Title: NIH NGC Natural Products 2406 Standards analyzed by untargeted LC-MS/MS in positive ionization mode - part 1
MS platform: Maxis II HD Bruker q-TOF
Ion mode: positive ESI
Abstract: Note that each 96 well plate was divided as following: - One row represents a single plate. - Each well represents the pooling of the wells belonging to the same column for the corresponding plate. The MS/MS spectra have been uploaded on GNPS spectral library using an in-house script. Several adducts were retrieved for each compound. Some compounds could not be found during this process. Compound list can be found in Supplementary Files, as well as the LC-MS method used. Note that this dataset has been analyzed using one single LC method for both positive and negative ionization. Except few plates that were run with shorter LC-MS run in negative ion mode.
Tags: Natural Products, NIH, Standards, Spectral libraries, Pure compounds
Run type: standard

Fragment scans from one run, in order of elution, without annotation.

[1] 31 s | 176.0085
{76.998, 113; 86.002, 401; 86.990, 110; 95.009, 1000; 95.996, 107; 96.957, 104; 103.995, 100; 104.011, 327; 105.015, 115; 116.009, 83; 117.997, 109; 125.009, 131; 146.006, 325}

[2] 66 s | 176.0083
{77.988, 135; 79.021, 165; 85.999, 268; 86.046, 127; 95.009, 1000; 95.998, 86; 97.004, 114; 104.015, 675; 107.001, 73; 116.007, 223; 116.993, 101; 125.010, 80; 146.011, 126; 156.981, 67}

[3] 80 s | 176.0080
{77.000, 161; 79.022, 45; 86.003, 496; 86.968, 114; 86.993, 76; 95.009, 968; 96.001, 176; 104.014, 1000; 116.007, 323; 146.007, 111}

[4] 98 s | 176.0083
{76.998, 44; 79.022, 63; 81.105, 62; 86.004, 288; 94.934, 38; 95.009, 1000; 95.119, 44; 96.006, 62; 104.013, 372; 105.011, 49; 116.009, 169; 125.010, 101; 126.997, 42; 146.009, 42}

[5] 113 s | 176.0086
{77.988, 139; 86.004, 257; 86.994, 200; 87.981, 100; 90.052, 112; 95.010, 1000; 95.999, 177; 104.015, 843; 107.991, 213; 109.000, 109; 109.985, 183; 116.006, 134; 117.058, 230; 160.074, 152}

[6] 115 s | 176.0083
{78.013, 56; 85.989, 64; 86.005, 213; 86.993, 122; 95.009, 1000; 95.997, 59; 96.011, 135; 96.999, 48; 103.051, 49; 104.015, 204; 110.017, 50; 116.006, 119; 116.091, 54; 117.059, 81}

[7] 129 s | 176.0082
{76.990, 55; 79.017, 48; 86.004, 402; 86.995, 190; 94.979, 60; 95.009, 1000; 95.998, 115; 102.958, 68; 104.013, 623; 118.005, 56; 118.995, 50; 125.011, 188; 137.002, 59; 146.008, 212}

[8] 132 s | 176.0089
{86.004, 342; 86.066, 70; 86.994, 70; 95.009, 1000; 96.014, 71; 96.973, 55; 104.014, 284; 116.007, 280; 116.990, 49; 117.951, 46; 118.992, 64; 125.011, 193; 137.007, 52; 146.007, 70}

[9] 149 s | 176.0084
{76.997, 125; 86.004, 502; 95.007, 963; 100.861, 55; 101.141, 86; 102.949, 69; 104.015, 1000; 107.001, 141; 116.006, 329; 116.096, 69; 116.996, 96; 118.946, 102; 137.000, 75; 146.009, 227}

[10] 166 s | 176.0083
{77.987, 126; 86.993, 129; 95.008, 1000; 95.999, 136; 97.004, 66; 97.994, 102; 104.014, 635; 105.002, 55; 109.989, 85; 116.007, 141; 116.994, 76; 118.000, 71; 118.991, 94; 147.006, 66}

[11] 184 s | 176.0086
{86.003, 258; 86.993, 107; 95.009, 1000; 96.005, 146; 97.004, 58; 103.989, 62; 104.013, 487; 105.014, 55; 116.006, 261; 118.995, 64; 125.012, 167; 137.098, 58; 138.009, 58; 146.007, 135}

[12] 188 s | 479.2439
{79.019, 71; 105.068, 90; 119.085, 154; 121.102, 118; 147.110, 59; 161.131, 134; 163.039, 1000; 164.043, 76; 203.181, 377; 221.188, 65; 365.218, 66; 383.219, 69; 401.239, 188; 402.239, 113}

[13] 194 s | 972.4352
{106.024, 66; 147.044, 28; 148.040, 208; 185.132, 44; 202.052, 109; 209.118, 88; 216.069, 46; 237.129, 48; 265.127, 71; 284.143, 36; 386.178, 47; 584.253, 1000; 585.256, 182; 586.272, 90}

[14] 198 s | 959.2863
{277.052, 133; 313.096, 101; 320.065, 100; 325.148, 94; 335.091, 1000; 336.045, 102; 336.090, 186; 389.045, 114; 455.123, 86; 470.136, 111; 527.322, 138; 529.033, 99; 559.388, 193; 566.251, 93}

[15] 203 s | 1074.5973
{148.039, 111; 187.147, 32; 202.049, 147; 568.255, 1000; 569.259, 285; 570.260, 44}

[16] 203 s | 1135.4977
{131.085, 27; 145.101, 20; 148.040, 152; 187.151, 34; 202.051, 218; 203.051, 31; 213.166, 20; 568.256, 1000; 569.258, 278; 570.263, 49}

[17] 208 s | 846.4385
{107.085, 104; 111.043, 54; 119.085, 1000; 120.088, 97; 129.056, 52; 133.064, 29; 135.080, 596; 136.084, 87; 147.065, 69; 281.140, 108; 415.210, 826; 416.212, 131; 417.222, 28; 432.246, 34}

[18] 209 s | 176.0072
{86.009, 227; 87.000, 270; 95.008, 1000; 95.999, 262; 104.015, 343; 108.996, 109; 116.005, 629; 116.993, 136; 118.001, 50; 125.010, 446; 136.959, 60; 146.007, 334}

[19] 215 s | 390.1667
{119.051, 134; 137.024, 66; 137.060, 67; 147.045, 1000; 154.011, 57; 165.008, 114; 179.070, 342; 180.078, 99; 197.033, 88; 215.044, 65; 255.247, 80; 267.130, 94; 283.065, 75; 312.126, 57}

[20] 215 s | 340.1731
{81.024, 47; 91.055, 119; 119.050, 234; 137.058, 99; 138.060, 48; 146.987, 58; 147.044, 1000; 148.055, 68; 171.119, 36; 179.070, 111; 180.070, 82; 193.078, 73; 193.120, 39; 206.063, 31}

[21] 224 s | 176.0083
{77.003, 115; 86.003, 286; 86.878, 27; 86.995, 95; 94.980, 51; 95.009, 1000; 95.999, 203; 104.013, 396; 107.000, 151; 109.925, 26; 109.987, 117; 116.005, 284; 119.991, 48; 125.011, 45}

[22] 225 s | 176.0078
{76.998, 207; 86.004, 482; 95.008, 1000; 104.012, 430; 107.002, 67; 109.988, 37; 113.015, 105; 116.007, 510; 137.005, 122; 146.009, 126}

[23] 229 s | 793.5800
{97.102, 107; 109.102, 177; 111.117, 120; 137.062, 131; 161.096, 208; 189.093, 106; 207.103, 114; 209.118, 279; 315.270, 150; 343.264, 343; 361.276, 1000; 362.279, 173; 379.287, 763; 380.289, 153}

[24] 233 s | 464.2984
{83.085, 60; 95.087, 39; 101.062, 43; 111.078, 91; 125.097, 38; 178.086, 41; 189.126, 37; 192.097, 59; 208.134, 91; 238.108, 129; 296.150, 84; 326.160, 81; 376.297, 45; 464.302, 1000}

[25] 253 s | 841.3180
{311.056, 50; 319.100, 38; 347.090, 250; 348.095, 44; 365.039, 25; 365.103, 1000; 366.107, 167; 421.165, 934; 422.168, 205}

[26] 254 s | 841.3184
{213.055, 39; 311.056, 55; 347.089, 236; 348.095, 20; 365.102, 1000; 366.106, 196; 367.110, 35; 421.165, 830; 422.171, 190}

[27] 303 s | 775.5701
{95.085, 192; 97.100, 180; 109.103, 291; 121.102, 153; 137.059, 177; 161.098, 466; 175.108, 152; 189.093, 465; 315.270, 153; 343.262, 850; 361.273, 1000; 721.541, 358; 739.560, 400; 740.568, 248}

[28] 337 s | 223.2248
{81.070, 253; 91.055, 194; 92.063, 105; 93.071, 284; 94.072, 151; 95.084, 118; 105.047, 131; 107.084, 203; 108.084, 112; 122.105, 230; 135.118, 162; 149.134, 142; 150.136, 1000; 206.198, 199}

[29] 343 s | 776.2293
{91.057, 254; 167.055, 406; 223.063, 412; 225.044, 639; 226.045, 208; 285.008, 601; 286.011, 173; 299.063, 1000; 355.072, 677; 356.074, 182; 359.028, 329; 371.100, 524; 429.092, 181; 445.118, 194}

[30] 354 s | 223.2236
{79.054, 502; 93.068, 193; 94.073, 189; 95.049, 273; 96.943, 103; 105.066, 198; 108.087, 141; 121.101, 125; 122.105, 193; 124.118, 169; 149.135, 515; 150.137, 1000; 156.996, 137; 206.200, 158}

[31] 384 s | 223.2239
{81.068, 127; 82.068, 116; 84.090, 109; 93.072, 263; 94.074, 220; 95.080, 287; 96.937, 102; 105.044, 335; 107.086, 302; 109.098, 134; 135.116, 261; 149.132, 605; 150.136, 1000; 206.200, 387}

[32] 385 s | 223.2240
{80.053, 119; 81.071, 182; 93.069, 223; 105.023, 109; 105.053, 145; 106.075, 183; 107.085, 293; 108.070, 110; 110.101, 117; 122.104, 171; 135.122, 232; 149.133, 746; 150.136, 1000; 206.200, 170}

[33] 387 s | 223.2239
{91.056, 141; 92.060, 161; 93.069, 421; 94.073, 96; 96.088, 96; 107.089, 172; 108.088, 167; 118.073, 116; 122.109, 205; 136.120, 83; 138.135, 93; 149.133, 726; 150.135, 1000; 164.149, 95}

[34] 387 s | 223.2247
{77.034, 146; 78.042, 149; 79.052, 217; 91.053, 286; 92.059, 223; 93.070, 323; 96.089, 137; 105.044, 232; 107.086, 358; 122.106, 556; 136.119, 335; 149.133, 651; 150.137, 1000; 206.201, 238}

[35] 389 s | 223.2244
{79.051, 245; 81.067, 132; 91.055, 382; 93.071, 204; 95.050, 217; 105.045, 165; 107.086, 301; 108.090, 216; 121.104, 220; 124.119, 146; 136.120, 115; 149.134, 156; 150.137, 1000; 206.200, 310}

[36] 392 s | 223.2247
{80.057, 211; 81.068, 113; 92.057, 128; 93.071, 142; 105.049, 138; 107.084, 367; 108.088, 328; 122.104, 164; 122.915, 130; 148.971, 175; 149.132, 223; 150.137, 1000; 206.201, 410; 207.205, 116}

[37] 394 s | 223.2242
{91.054, 208; 92.055, 228; 94.074, 281; 95.085, 145; 96.087, 198; 106.070, 158; 107.085, 436; 108.088, 379; 110.106, 182; 120.090, 115; 135.118, 183; 148.913, 154; 150.137, 1000; 206.203, 205}

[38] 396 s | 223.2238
{91.056, 85; 93.069, 125; 94.075, 180; 105.027, 92; 105.047, 188; 105.073, 108; 107.084, 254; 108.091, 314; 121.105, 182; 122.104, 151; 136.122, 96; 149.132, 388; 150.139, 1000; 206.198, 281}

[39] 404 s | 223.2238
{79.053, 135; 91.056, 148; 92.044, 164; 92.060, 243; 93.070, 131; 105.046, 173; 106.073, 165; 107.086, 377; 108.088, 224; 121.098, 255; 149.134, 451; 150.137, 1000; 205.200, 164; 206.197, 314}

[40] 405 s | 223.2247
{79.053, 133; 80.059, 128; 81.070, 260; 82.073, 122; 91.054, 569; 94.069, 102; 95.088, 135; 107.086, 232; 108.087, 335; 136.121, 169; 149.131, 462; 150.138, 1000; 206.206, 250; 223.224, 175}

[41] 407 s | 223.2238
{81.056, 145; 81.071, 253; 82.072, 156; 92.059, 261; 93.071, 179; 107.085, 326; 108.090, 206; 120.067, 163; 121.100, 226; 122.104, 162; 124.122, 375; 149.132, 935; 150.137, 1000; 206.199, 482}

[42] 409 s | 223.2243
{81.070, 242; 92.057, 204; 93.069, 425; 94.074, 166; 105.053, 153; 107.084, 142; 108.088, 383; 122.107, 217; 124.120, 225; 135.119, 192; 149.131, 252; 149.152, 116; 150.136, 1000; 206.201, 264}

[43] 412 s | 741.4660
{251.043, 45; 327.079, 107; 383.140, 335; 439.203, 480; 440.207, 131; 495.268, 794; 496.271, 245; 551.330, 430; 552.334, 140; 607.394, 621; 608.400, 223; 663.458, 1000; 664.463, 312; 665.465, 49}

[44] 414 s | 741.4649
{251.046, 79; 327.077, 137; 383.141, 285; 439.202, 500; 440.206, 81; 495.268, 806; 496.269, 186; 551.332, 453; 552.333, 120; 607.395, 582; 608.400, 240; 663.458, 1000; 664.461, 295; 665.454, 43}

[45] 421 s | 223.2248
{79.054, 152; 82.075, 230; 92.056, 131; 94.073, 155; 95.067, 84; 95.086, 81; 105.071, 153; 107.085, 285; 108.088, 198; 109.102, 84; 122.102, 126; 149.135, 317; 150.136, 1000; 206.199, 181}

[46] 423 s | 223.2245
{79.052, 138; 81.071, 131; 93.070, 351; 94.074, 169; 95.050, 92; 95.085, 121; 105.071, 140; 108.092, 260; 122.104, 270; 124.121, 230; 149.133, 679; 150.136, 1000; 205.204, 208; 206.198, 374}

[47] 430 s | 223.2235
{79.052, 212; 91.055, 375; 94.074, 327; 105.051, 151; 106.051, 139; 107.087, 268; 108.080, 178; 119.059, 271; 122.103, 212; 124.113, 144; 147.115, 132; 149.133, 354; 150.135, 1000; 206.199, 497}

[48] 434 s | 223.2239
{78.009, 133; 81.070, 306; 92.061, 264; 93.070, 317; 95.086, 251; 105.071, 226; 108.091, 417; 111.117, 149; 121.102, 136; 135.118, 119; 136.118, 204; 149.133, 256; 150.137, 1000; 206.202, 421}

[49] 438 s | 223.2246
{79.052, 123; 80.057, 141; 91.054, 268; 92.056, 135; 93.068, 281; 107.085, 544; 108.090, 350; 120.066, 117; 121.101, 298; 123.116, 208; 149.134, 331; 150.138, 1000; 163.944, 136; 206.198, 401}

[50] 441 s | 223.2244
{79.053, 249; 81.072, 223; 82.073, 259; 91.055, 163; 94.075, 152; 105.042, 145; 106.075, 209; 107.086, 246; 108.089, 163; 109.101, 150; 122.103, 286; 149.134, 391; 150.136, 1000; 206.199, 189}

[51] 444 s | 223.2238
{79.054, 132; 81.070, 93; 92.057, 157; 93.072, 302; 102.059, 387; 104.988, 86; 105.040, 199; 107.086, 313; 108.090, 471; 110.103, 93; 121.101, 236; 149.132, 490; 150.137, 1000; 206.197, 222}

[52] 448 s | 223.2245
{79.055, 135; 80.064, 153; 91.051, 162; 105.044, 109; 106.050, 121; 107.084, 121; 108.089, 298; 121.101, 112; 122.106, 225; 123.119, 230; 149.132, 749; 150.137, 1000; 177.949, 138; 206.197, 421}

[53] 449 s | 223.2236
{79.052, 215; 82.074, 235; 91.043, 127; 93.068, 131; 94.055, 176; 94.073, 115; 95.091, 154; 105.045, 174; 106.073, 208; 108.087, 347; 122.104, 132; 149.130, 429; 150.135, 1000; 206.196, 177}

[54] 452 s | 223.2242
{81.068, 204; 92.061, 121; 93.069, 233; 94.073, 219; 103.050, 183; 105.044, 229; 107.086, 172; 121.101, 166; 122.105, 140; 124.119, 151; 149.134, 485; 150.135, 1000; 206.198, 269; 223.223, 158}

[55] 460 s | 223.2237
{81.069, 253; 82.075, 273; 91.057, 235; 92.059, 171; 94.071, 171; 106.072, 218; 107.084, 632; 109.100, 157; 122.103, 153; 123.118, 194; 136.121, 161; 149.133, 295; 150.135, 1000; 206.197, 633}

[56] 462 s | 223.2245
{91.052, 215; 92.060, 124; 94.076, 135; 107.083, 365; 120.073, 96; 121.096, 201; 122.104, 108; 123.118, 134; 124.117, 175; 135.121, 203; 149.130, 298; 150.137, 1000; 151.141, 191; 206.196, 463}

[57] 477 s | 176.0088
{77.989, 39; 79.023, 41; 86.004, 331; 86.034, 36; 86.990, 36; 87.991, 38; 95.009, 1000; 95.116, 35; 95.999, 123; 97.002, 46; 104.014, 355; 116.005, 374; 117.999, 35; 125.010, 153}

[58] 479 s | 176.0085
{76.998, 84; 86.004, 376; 87.990, 36; 88.001, 42; 95.009, 1000; 96.008, 103; 97.990, 41; 99.006, 42; 104.014, 814; 107.002, 45; 116.006, 354; 125.010, 361; 138.972, 75; 146.008, 61}
